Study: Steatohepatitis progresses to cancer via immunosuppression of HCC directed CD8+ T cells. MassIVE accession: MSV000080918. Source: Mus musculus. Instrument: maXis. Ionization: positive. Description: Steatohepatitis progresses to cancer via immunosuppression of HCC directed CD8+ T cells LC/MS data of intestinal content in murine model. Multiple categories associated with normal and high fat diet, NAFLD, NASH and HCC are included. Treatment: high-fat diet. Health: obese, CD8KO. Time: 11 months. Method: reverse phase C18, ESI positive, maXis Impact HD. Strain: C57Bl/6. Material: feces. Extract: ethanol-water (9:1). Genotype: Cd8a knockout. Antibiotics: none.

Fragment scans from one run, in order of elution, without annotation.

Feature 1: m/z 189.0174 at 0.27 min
big peaks (> 20 %): 189.019
mid-size peaks (5–20 %): 171.148,172.161,130.085,122.927,84.082,100.078,96.923,144.141,162.052

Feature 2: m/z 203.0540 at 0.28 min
big peaks (> 20 %): 203.054
mid-size peaks (5–20 %): 116.072
small peaks (≤ 5 %): 186.081,84.083,138.054,90.975,147.113,156.996,172.107,157.105

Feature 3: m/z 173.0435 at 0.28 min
big peaks (> 20 %): 173.044
mid-size peaks (5–20 %): 171.078
small peaks (≤ 5 %): 116.072,114.055,126.078,129.068,157.060,96.073,133.037,147.017

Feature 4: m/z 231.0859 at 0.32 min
big peaks (> 20 %): 231.085
mid-size peaks (5–20 %): 100.075
small peaks (≤ 5 %): 186.116,116.071,188.039,214.111,198.076,184.100,171.080,168.106

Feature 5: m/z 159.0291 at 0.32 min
big peaks (> 20 %): 159.029
mid-size peaks (5–20 %): 101.059,112.114,100.075,95.010
small peaks (≤ 5 %): 113.071,147.115,142.089,102.057,118.086

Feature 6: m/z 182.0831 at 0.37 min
big peaks (> 20 %): 165.055,136.077,182.084,123.044,119.049,159.969,137.082
mid-size peaks (5–20 %): 147.044,141.962,166.060

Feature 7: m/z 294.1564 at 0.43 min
big peaks (> 20 %): 276.147,294.157,159.028
mid-size peaks (5–20 %): 258.135,230.141,277.155,276.116,231.146,212.114,132.108

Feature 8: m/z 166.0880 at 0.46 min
big peaks (> 20 %): 120.082,166.088
mid-size peaks (5–20 %): 121.085
small peaks (≤ 5 %): 84.960,149.061,103.057,147.046,123.046,143.996,125.986

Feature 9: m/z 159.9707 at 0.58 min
big peaks (> 20 %): 141.960,116.985,100.073,113.960,76.038,101.083,98.964,143.050,112.976,131.972

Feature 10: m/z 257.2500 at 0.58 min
big peaks (> 20 %): 257.251,239.152,247.227,133.031
mid-size peaks (5–20 %): 192.055,229.215,132.101,232.046,152.151,128.072

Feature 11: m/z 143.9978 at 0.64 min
big peaks (> 20 %): 84.960,125.988,98.061,143.995,98.972,85.028,135.005,99.977
mid-size peaks (5–20 %): 116.988,97.029

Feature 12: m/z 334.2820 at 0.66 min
big peaks (> 20 %): 334.280,332.268,198.019
mid-size peaks (5–20 %): 130.096,212.129,207.182,132.104,148.073,181.141,202.957

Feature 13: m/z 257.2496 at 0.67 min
big peaks (> 20 %): 257.252,229.215,173.986
mid-size peaks (5–20 %): 120.083,247.227,133.032,83.088,130.094,155.955,225.146

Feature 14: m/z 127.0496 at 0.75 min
big peaks (> 20 %): 127.047
mid-size peaks (5–20 %): 84.958,102.968,85.964,82.067,119.103
small peaks (≤ 5 %): 81.031,117.018

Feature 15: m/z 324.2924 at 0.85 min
big peaks (> 20 %): 263.239,309.280,245.231,83.084,264.241,97.102,285.276,147.118,119.084
mid-size peaks (5–20 %): 171.139

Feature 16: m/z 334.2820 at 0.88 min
big peaks (> 20 %): 334.280,332.266,287.238,316.256
mid-size peaks (5–20 %): 219.187,83.087,315.256,325.251,166.084,247.226

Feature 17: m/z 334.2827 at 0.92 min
big peaks (> 20 %): 334.282,332.267,94.078,153.165,325.753,237.048,316.249,253.102,170.917,269.220

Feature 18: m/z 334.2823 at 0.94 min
big peaks (> 20 %): 332.263,149.142,167.033,331.209,173.132,157.098,169.023,126.058,155.114,233.038

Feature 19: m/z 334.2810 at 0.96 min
big peaks (> 20 %): 334.283,332.270,316.257
mid-size peaks (5–20 %): 222.026,199.019,271.249,324.184,274.182,229.135,237.140

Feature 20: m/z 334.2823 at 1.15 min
big peaks (> 20 %): 332.266,334.282,95.087
mid-size peaks (5–20 %): 314.149,268.022,316.204,316.259,81.069,291.166,137.139

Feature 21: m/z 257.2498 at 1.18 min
big peaks (> 20 %): 257.251,230.218,130.088
mid-size peaks (5–20 %): 229.219,173.984,146.136,140.085,96.055,242.249,123.113

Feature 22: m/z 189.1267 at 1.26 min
big peaks (> 20 %): 189.124,86.098
mid-size peaks (5–20 %): 143.119,132.104,144.118,133.109,130.966,144.075,116.071,161.016

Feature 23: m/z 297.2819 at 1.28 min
big peaks (> 20 %): 280.120,283.268,234.110,237.225
mid-size peaks (5–20 %): 281.126,262.103,271.264,83.084,279.235,280.044

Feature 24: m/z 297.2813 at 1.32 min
big peaks (> 20 %): 280.118,262.111,219.212,283.266,81.071
mid-size peaks (5–20 %): 166.096,237.224,131.062,181.133,121.106

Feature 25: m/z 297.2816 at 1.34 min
big peaks (> 20 %): 280.119,234.113,283.262
mid-size peaks (5–20 %): 262.109,219.212,215.053,209.241,123.109,85.065,281.118

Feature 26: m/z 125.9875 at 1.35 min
big peaks (> 20 %): 84.959,102.970
mid-size peaks (5–20 %): 125.985,111.997,120.983
small peaks (≤ 5 %): 97.048

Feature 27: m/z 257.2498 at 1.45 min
big peaks (> 20 %): 257.249,229.136
mid-size peaks (5–20 %): 179.163,246.164,173.991,103.080,229.222,89.060,159.140,221.158

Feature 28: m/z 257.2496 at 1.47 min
big peaks (> 20 %): 257.248,110.077
mid-size peaks (5–20 %): 243.132,143.120,230.218,255.264,89.057,97.104,140.016,111.047

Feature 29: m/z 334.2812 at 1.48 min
big peaks (> 20 %): 332.267,334.279,127.087,317.265,264.098,143.119,212.038,175.045,312.250,144.072

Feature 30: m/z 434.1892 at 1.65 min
big peaks (> 20 %): 434.190
mid-size peaks (5–20 %): 169.101,215.092,201.066,136.056,196.093,347.167
small peaks (≤ 5 %): 397.151,290.170,240.176

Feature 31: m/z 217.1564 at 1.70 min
big peaks (> 20 %): 217.157,200.131,154.125
mid-size peaks (5–20 %): 100.074,201.132,118.088,132.106,193.132
small peaks (≤ 5 %): 202.142,170.867

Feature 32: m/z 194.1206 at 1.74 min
big peaks (> 20 %): 194.119,135.048
mid-size peaks (5–20 %): 88.083,150.056,110.038,164.983,86.094,182.113,132.955,158.098

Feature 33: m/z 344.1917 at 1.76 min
big peaks (> 20 %): 344.194,86.095,342.206,342.156,116.074,327.193,324.162,228.135,259.149,254.153

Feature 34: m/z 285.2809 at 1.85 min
big peaks (> 20 %): 257.251,285.283,258.252,275.261,187.109
mid-size peaks (5–20 %): 269.119,116.070,110.072,158.094,99.115

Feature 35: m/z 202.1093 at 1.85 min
big peaks (> 20 %): 202.111,188.072,118.070,146.062,144.082,140.049
mid-size peaks (5–20 %): 159.094,116.069,165.018,157.131

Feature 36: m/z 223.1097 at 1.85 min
big peaks (> 20 %): 166.088,223.113,120.081,129.101,177.099,86.096,205.101,113.967,109.104
mid-size peaks (5–20 %): 121.084

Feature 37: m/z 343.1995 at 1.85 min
big peaks (> 20 %): 230.117,116.072,327.202,281.197,190.062,112.051,156.081,86.096,173.128,183.114

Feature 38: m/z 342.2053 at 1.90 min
big peaks (> 20 %): 342.204
mid-size peaks (5–20 %): 156.079,296.202,340.178,230.120,183.112,229.124,225.126,116.074,228.133

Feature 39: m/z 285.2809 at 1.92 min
big peaks (> 20 %): 285.281,257.250,187.108,275.260,143.119,86.095
mid-size peaks (5–20 %): 258.256,219.227,107.088,89.060

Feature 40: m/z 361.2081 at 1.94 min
big peaks (> 20 %): 200.129,361.204,116.072,86.096,359.208,325.171,307.164,359.235,133.059,218.140

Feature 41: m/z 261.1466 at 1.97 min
big peaks (> 20 %): 261.150,132.104,86.095,129.066,253.139,244.126
mid-size peaks (5–20 %): 81.069,189.127,158.102,243.134

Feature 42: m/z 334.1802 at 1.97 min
big peaks (> 20 %): 221.095,334.176,175.087,86.095
mid-size peaks (5–20 %): 203.105,173.094,201.090,316.167,316.184,233.151

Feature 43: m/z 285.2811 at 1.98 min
big peaks (> 20 %): 285.280,257.248,116.068,127.087,86.096,170.086,143.122,155.079,258.250,141.072

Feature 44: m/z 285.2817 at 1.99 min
big peaks (> 20 %): 285.279,257.248,116.070,83.084,155.084,238.228,143.119,86.097,275.265,177.165

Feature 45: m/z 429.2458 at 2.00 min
big peaks (> 20 %): 429.248
mid-size peaks (5–20 %): 427.256,427.230,316.160,243.100,198.103,187.116,197.094,224.102,144.101

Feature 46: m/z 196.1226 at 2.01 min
big peaks (> 20 %): 196.124,120.081,147.113,121.086
mid-size peaks (5–20 %): 110.075,175.026,101.115,150.065,188.128,112.079

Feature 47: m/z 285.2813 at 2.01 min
big peaks (> 20 %): 257.249,285.279,275.262,116.071,143.122,258.258,86.095,84.080
mid-size peaks (5–20 %): 129.106,125.098

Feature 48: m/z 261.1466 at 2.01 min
big peaks (> 20 %): 84.081,201.131,86.094,247.240,130.087,156.082,120.072,129.103,244.117,104.055

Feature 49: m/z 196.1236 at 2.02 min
big peaks (> 20 %): 120.081,196.124
mid-size peaks (5–20 %): 193.145,130.084,101.106,129.099,174.129,176.968,171.965,183.084

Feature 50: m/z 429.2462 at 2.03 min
big peaks (> 20 %): 429.247,427.263
mid-size peaks (5–20 %): 316.168,314.162,427.218,225.093
small peaks (≤ 5 %): 267.116,127.088,116.076,215.103

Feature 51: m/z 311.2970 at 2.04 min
big peaks (> 20 %): 311.297,265.253,247.244,215.141
mid-size peaks (5–20 %): 248.247,263.237,266.256,83.084,245.229,109.101

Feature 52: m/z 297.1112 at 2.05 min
big peaks (> 20 %): 208.060,163.044,295.166,86.095,166.086,136.075
mid-size peaks (5–20 %): 191.121,120.085,177.100,129.102

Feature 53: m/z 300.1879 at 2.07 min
big peaks (> 20 %): 300.188,163.043,116.071,298.201,145.032,193.094,285.282,86.097,159.099,229.156

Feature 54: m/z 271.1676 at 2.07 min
big peaks (> 20 %): 271.167
mid-size peaks (5–20 %): 155.084,127.086,215.141,100.078,213.131,128.073
small peaks (≤ 5 %): 88.083,110.071,226.157

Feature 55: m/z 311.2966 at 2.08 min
big peaks (> 20 %): 311.297,199.145,247.247,116.072,265.256,215.145,121.101,135.118,163.151,149.134

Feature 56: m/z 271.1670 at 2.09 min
big peaks (> 20 %): 271.166
mid-size peaks (5–20 %): 155.082
small peaks (≤ 5 %): 100.077,86.096,215.139,239.150,175.121,130.053,235.140,132.098

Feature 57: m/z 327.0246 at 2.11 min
big peaks (> 20 %): 309.014,261.009,233.013,325.175,211.146,162.013,213.124,285.285
mid-size peaks (5–20 %): 310.012,311.297

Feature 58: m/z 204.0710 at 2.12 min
big peaks (> 20 %): 204.070,180.111,158.064,202.147
mid-size peaks (5–20 %): 123.080,109.104,130.069,158.083,100.080,106.062

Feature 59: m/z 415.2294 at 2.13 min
big peaks (> 20 %): 415.233
mid-size peaks (5–20 %): 413.237,113.072,86.098,256.143,126.064,271.117,259.127,281.101,413.144

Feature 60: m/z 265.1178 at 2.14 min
big peaks (> 20 %): 265.119,120.081,166.049,86.097
mid-size peaks (5–20 %): 118.085,263.145,121.091,129.103,134.066,100.077

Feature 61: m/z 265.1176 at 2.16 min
big peaks (> 20 %): 120.082,265.120,121.085,166.052,116.072,86.097,248.132,247.105
mid-size peaks (5–20 %): 104.056,244.153

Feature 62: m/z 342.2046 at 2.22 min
big peaks (> 20 %): 114.054,116.071,324.199,214.119,225.123,209.093,186.126,323.163,86.095,115.089

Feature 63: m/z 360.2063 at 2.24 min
big peaks (> 20 %): 116.071,245.136,117.039,358.207,132.103,183.115,197.128,228.142,213.123,131.118

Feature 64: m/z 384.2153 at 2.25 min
big peaks (> 20 %): 384.211,382.250,170.083,150.055,136.078,86.096,110.072,164.074,251.150,152.074

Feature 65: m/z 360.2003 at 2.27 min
big peaks (> 20 %): 360.196,129.103,117.039,358.201,116.070,183.120,245.134,86.095,342.204,197.132

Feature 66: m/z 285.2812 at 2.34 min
big peaks (> 20 %): 257.246,285.283,86.097,132.105
mid-size peaks (5–20 %): 157.097,129.101,275.258,189.128,229.154,116.069

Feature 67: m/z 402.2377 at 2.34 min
big peaks (> 20 %): 402.235
mid-size peaks (5–20 %): 116.070,289.154,182.081,254.117,286.149,394.224,347.222,384.208,383.194

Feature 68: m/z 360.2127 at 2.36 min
big peaks (> 20 %): 86.096,243.137,360.210,229.123,358.208,228.136,215.139,116.072,129.101,342.193

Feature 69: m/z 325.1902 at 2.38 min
big peaks (> 20 %): 213.163,229.156,323.162,211.146,215.142,86.097,116.071,208.109,196.134,213.123

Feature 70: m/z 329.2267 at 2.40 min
big peaks (> 20 %): 213.162,229.157,116.071,215.139,86.096,329.229,214.163
mid-size peaks (5–20 %): 311.296,197.132,196.133

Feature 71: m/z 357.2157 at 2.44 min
big peaks (> 20 %): 355.186,357.218,339.209,116.070,120.080,268.202,243.134,83.060,181.100,229.120

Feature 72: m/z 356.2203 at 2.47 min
big peaks (> 20 %): 356.221,354.164,213.125,120.083,303.202,86.097,310.211,314.802,263.236,210.114

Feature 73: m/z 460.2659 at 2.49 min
big peaks (> 20 %): 460.269,345.202,344.184,231.102,116.072,178.084,86.097
mid-size peaks (5–20 %): 458.249,213.161,229.157

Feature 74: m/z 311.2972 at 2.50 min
big peaks (> 20 %): 311.298,136.062,265.254,247.244,97.102,162.045,148.100,263.240,309.138,111.116

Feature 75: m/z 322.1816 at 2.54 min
big peaks (> 20 %): 322.186,208.064,124.079,263.140,129.102,294.182,288.133,166.088,157.096,117.072

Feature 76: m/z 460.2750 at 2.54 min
big peaks (> 20 %): 460.272,86.098,345.207,116.072
mid-size peaks (5–20 %): 203.104,244.138,231.101,458.267,451.279,458.237

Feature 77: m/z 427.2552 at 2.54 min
big peaks (> 20 %): 213.127,427.258,314.173,217.121,211.148,86.095
mid-size peaks (5–20 %): 215.138,229.158,116.071,425.190

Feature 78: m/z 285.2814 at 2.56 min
big peaks (> 20 %): 285.281,257.249,275.260
mid-size peaks (5–20 %): 212.097,235.129,177.105,278.026,258.172,242.153,135.095

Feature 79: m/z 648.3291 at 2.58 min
big peaks (> 20 %): 231.136,213.126,317.136,232.135
mid-size peaks (5–20 %): 299.127,646.311,518.242,156.069,367.136,263.104

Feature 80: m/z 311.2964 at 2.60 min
big peaks (> 20 %): 311.296,247.242,265.255,81.068,83.085,149.136,111.081,125.098,135.115,123.115

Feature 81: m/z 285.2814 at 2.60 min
big peaks (> 20 %): 285.284,257.250,275.263,258.251
mid-size peaks (5–20 %): 116.071,239.105,105.073,120.088,124.125,213.165

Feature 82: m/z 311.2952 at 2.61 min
big peaks (> 20 %): 311.297,247.244,265.255,135.120,245.229,83.084,263.234
mid-size peaks (5–20 %): 123.116,121.103,267.264

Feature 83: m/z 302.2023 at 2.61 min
big peaks (> 20 %): 302.198,300.203,193.139,116.072,86.096,216.124,202.106,143.120,300.261
mid-size peaks (5–20 %): 102.091

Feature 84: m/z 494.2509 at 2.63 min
big peaks (> 20 %): 494.253,214.110
mid-size peaks (5–20 %): 178.086,379.185,325.157,440.219,116.071,345.181,196.097,492.237

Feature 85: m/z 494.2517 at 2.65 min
big peaks (> 20 %): 494.250,178.090,214.112
mid-size peaks (5–20 %): 196.099,116.071,297.162,379.186,263.136,345.185,325.152

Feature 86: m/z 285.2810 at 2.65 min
big peaks (> 20 %): 257.249,285.277,275.260,86.095,83.084,120.086,219.215
mid-size peaks (5–20 %): 202.109,266.118,258.245

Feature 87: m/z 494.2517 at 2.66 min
big peaks (> 20 %): 494.251,178.089
mid-size peaks (5–20 %): 196.099,379.193,440.225,214.110,116.071,325.152,458.230,345.180

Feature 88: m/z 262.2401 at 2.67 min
big peaks (> 20 %): 262.239
mid-size peaks (5–20 %): 120.082,102.038,116.070,141.129,147.047,244.095,245.146,241.102,105.069

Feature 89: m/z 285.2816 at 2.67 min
big peaks (> 20 %): 257.251,285.281,152.059,258.243,93.068
mid-size peaks (5–20 %): 275.253,270.084,256.833,202.107,237.220

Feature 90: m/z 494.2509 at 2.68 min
big peaks (> 20 %): 494.252,214.109
mid-size peaks (5–20 %): 325.154,345.178,440.218,178.090,215.145,196.101,297.162,379.189

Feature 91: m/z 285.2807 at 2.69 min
big peaks (> 20 %): 257.250,285.284,275.265,141.106,86.097,283.260,267.105,97.064,123.117
mid-size peaks (5–20 %): 83.086

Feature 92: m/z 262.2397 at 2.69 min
big peaks (> 20 %): 262.238
mid-size peaks (5–20 %): 102.039,116.070,95.087,194.002,234.073,244.133,228.086,207.030,88.076

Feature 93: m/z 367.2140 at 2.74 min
big peaks (> 20 %): 331.192,365.181,313.186,116.071,332.198,365.225,271.171
mid-size peaks (5–20 %): 197.137,333.203,350.207

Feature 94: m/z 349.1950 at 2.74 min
big peaks (> 20 %): 121.041,313.181,138.095,237.085,233.104,332.192,173.092,234.134,129.103,86.095

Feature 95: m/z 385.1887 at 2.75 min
big peaks (> 20 %): 385.189,123.056,263.140,268.168
mid-size peaks (5–20 %): 155.084,383.233,127.089,383.183,116.073,240.171

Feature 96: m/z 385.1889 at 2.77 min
big peaks (> 20 %): 385.190,123.056,263.141,155.084,268.168,383.234
mid-size peaks (5–20 %): 127.086,383.187,116.071,86.097

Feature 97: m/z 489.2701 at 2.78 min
big peaks (> 20 %): 489.268,136.077,487.260,116.072,183.150,211.141,159.093,247.147,279.133,129.102

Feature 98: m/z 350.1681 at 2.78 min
big peaks (> 20 %): 350.172,348.160,331.128,86.100,120.082,210.108,331.165,237.082,202.105,143.093

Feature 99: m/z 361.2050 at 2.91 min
big peaks (> 20 %): 361.208,213.128,116.072,120.083,245.133,217.136,343.195,342.228,343.165
mid-size peaks (5–20 %): 359.166

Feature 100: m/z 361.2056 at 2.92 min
big peaks (> 20 %): 361.207,245.133,116.071,213.123,120.081,217.131,247.145,86.096
mid-size peaks (5–20 %): 207.129,344.245

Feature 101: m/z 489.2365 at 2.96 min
big peaks (> 20 %): 489.234,209.098,181.100,263.144,227.105,120.081,217.142,344.187,358.140,365.185

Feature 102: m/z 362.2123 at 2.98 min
big peaks (> 20 %): 362.217,213.126,263.149,245.132,342.230,120.077,360.201,347.184,104.049,345.181

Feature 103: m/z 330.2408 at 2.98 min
big peaks (> 20 %): 311.296,86.095,116.071,313.217,213.162,109.106,261.842,171.116,328.208,190.131

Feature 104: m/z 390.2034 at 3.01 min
big peaks (> 20 %): 390.206,313.151,291.173
mid-size peaks (5–20 %): 293.146,116.072,166.090,388.229,180.066,227.136,148.078

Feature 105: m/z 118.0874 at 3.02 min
big peaks (> 20 %): 118.087
mid-size peaks (5–20 %): 107.026

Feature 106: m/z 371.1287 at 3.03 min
big peaks (> 20 %): 166.088,291.173,148.077
mid-size peaks (5–20 %): 273.160,292.174,228.034,215.143,369.221,116.075,167.092

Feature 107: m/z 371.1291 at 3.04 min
big peaks (> 20 %): 166.088,291.171
mid-size peaks (5–20 %): 148.078,371.130,273.155,215.142,167.093,226.164,369.189,292.178

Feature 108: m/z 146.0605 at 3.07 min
big peaks (> 20 %): 146.061,118.065

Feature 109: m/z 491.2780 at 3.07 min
big peaks (> 20 %): 145.062,491.273,263.140,136.076
mid-size peaks (5–20 %): 489.272,489.232,197.135,472.213,213.118,339.237

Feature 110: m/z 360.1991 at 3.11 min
big peaks (> 20 %): 229.157,227.176,86.096
mid-size peaks (5–20 %): 183.117,358.270,228.103,245.191,201.115,230.157,229.101

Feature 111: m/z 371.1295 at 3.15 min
big peaks (> 20 %): 168.103,166.088,293.187,291.171,116.072,292.177,255.176,228.035
mid-size peaks (5–20 %): 148.078,229.159

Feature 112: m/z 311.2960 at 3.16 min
big peaks (> 20 %): 247.244,265.255,95.085,309.143,123.116,264.241,135.119,266.258,121.105,291.170

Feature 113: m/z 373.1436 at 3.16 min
big peaks (> 20 %): 293.186,168.104,166.088,291.172,150.093
mid-size peaks (5–20 %): 148.077,294.189,373.142,371.158,173.134

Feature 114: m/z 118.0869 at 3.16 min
big peaks (> 20 %): 118.088
mid-size peaks (5–20 %): 118.127,117.042,117.066
small peaks (≤ 5 %): 118.062

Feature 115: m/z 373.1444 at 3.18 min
big peaks (> 20 %): 293.191,168.103,291.176,150.094,148.077,275.173,166.086,116.069,371.159
mid-size peaks (5–20 %): 263.238

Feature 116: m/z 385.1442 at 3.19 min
big peaks (> 20 %): 303.172,180.103
mid-size peaks (5–20 %): 304.174,181.106,124.077

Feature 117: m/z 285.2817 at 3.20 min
big peaks (> 20 %): 257.247,285.282,275.259
mid-size peaks (5–20 %): 81.069,251.148,258.252,136.123,160.079,198.104,142.126

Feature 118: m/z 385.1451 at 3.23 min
big peaks (> 20 %): 303.173,180.105
mid-size peaks (5–20 %): 304.177,116.071,181.110,124.077,245.130
small peaks (≤ 5 %): 273.123,126.054,120.081
